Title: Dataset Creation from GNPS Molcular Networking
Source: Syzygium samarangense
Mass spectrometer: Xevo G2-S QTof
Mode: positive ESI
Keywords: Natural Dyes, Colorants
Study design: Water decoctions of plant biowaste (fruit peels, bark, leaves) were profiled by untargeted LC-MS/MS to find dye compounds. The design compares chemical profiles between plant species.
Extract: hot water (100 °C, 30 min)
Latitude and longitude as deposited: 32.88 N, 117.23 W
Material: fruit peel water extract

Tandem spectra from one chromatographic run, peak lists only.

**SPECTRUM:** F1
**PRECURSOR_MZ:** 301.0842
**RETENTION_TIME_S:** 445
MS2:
105.068(49)  133.066(8)  167.071(17)  169.087(5)  223.113(2)  251.109(3)
283.131(100)  284.137(11)

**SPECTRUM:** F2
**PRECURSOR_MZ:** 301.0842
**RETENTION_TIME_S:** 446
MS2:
105.068(49)  133.063(8)  167.068(18)  169.087(5)  223.110(2)  251.109(3)
283.131(100)  284.133(10)

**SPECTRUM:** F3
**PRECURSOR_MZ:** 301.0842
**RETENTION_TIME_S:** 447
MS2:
91.053(2)  105.070(41)  106.075(2)  129.072(2)  133.066(9)  167.071(18)
169.087(6)  251.109(3)  255.103(3)  283.131(100)  284.137(12)

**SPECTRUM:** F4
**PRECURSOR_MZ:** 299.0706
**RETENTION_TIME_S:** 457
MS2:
195.067(100)  196.068(10)

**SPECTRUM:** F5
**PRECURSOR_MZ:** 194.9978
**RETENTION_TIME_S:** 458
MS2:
124.050(3)  152.046(100)  153.052(4)  165.054(3)  180.042(86)  181.046(4)

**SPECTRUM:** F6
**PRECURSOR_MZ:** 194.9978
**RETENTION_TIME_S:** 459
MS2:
124.052(3)  152.046(100)  153.052(4)  165.054(4)  179.036(3)  180.042(89)
181.046(3)

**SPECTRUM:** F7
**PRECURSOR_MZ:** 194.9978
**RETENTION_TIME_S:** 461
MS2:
109.067(4)  152.044(100)  153.050(4)  165.059(4)  179.036(5)  180.042(82)
181.046(4)

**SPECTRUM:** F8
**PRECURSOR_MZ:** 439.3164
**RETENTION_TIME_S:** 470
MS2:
95.085(4)  109.102(5)  149.129(6)  177.163(4)  189.162(7)  191.180(100)
192.185(8)  201.169(4)  203.179(44)  204.184(5)  205.194(35)  206.200(4)
217.193(9)  231.214(4)  235.172(6)  245.221(5)  247.169(23)  248.174(4)
249.181(15)  261.185(19)  393.354(13)  394.353(4)

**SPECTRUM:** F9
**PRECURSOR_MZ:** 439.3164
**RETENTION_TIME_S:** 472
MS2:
123.122(5)  137.137(5)  149.131(6)  163.151(4)  177.168(4)  189.168(9)
191.180(100)  192.182(7)  201.166(6)  203.179(50)  204.178(5)  205.191(34)
206.203(5)  217.193(14)  231.214(5)  235.166(8)  245.230(4)  247.166(19)
249.181(14)  261.185(14)  393.354(12)  394.353(4)

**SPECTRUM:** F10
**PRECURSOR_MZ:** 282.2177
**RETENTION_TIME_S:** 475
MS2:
81.069(10)  83.084(14)  95.087(11)  97.101(22)  100.075(5)  109.102(10)
111.118(15)  114.092(14)  121.100(9)  125.096(7)  128.107(10)  135.117(19)
139.109(6)  142.122(7)  149.131(19)  163.151(9)  177.165(6)  191.180(6)
247.240(100)  248.248(10)  265.254(72)  266.255(9)

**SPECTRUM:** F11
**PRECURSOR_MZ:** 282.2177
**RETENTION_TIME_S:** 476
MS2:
81.069(9)  83.084(16)  95.085(15)  97.101(25)  100.075(7)  109.102(10)
111.115(17)  114.090(13)  121.100(10)  123.117(6)  125.096(7)  128.107(10)
135.117(20)  139.111(5)  142.122(6)  149.131(20)  163.146(10)  177.165(7)
247.240(100)  248.245(12)  265.251(86)  266.255(9)

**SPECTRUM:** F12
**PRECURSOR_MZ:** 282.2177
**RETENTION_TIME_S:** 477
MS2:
81.069(9)  83.084(16)  95.083(15)  97.101(26)  100.075(8)  109.102(11)
111.115(18)  114.092(14)  121.100(11)  123.117(6)  125.096(7)  128.107(11)
135.115(22)  142.122(7)  149.131(22)  163.148(12)  177.163(7)  191.180(5)
247.240(100)  248.245(14)  265.251(89)  266.255(11)
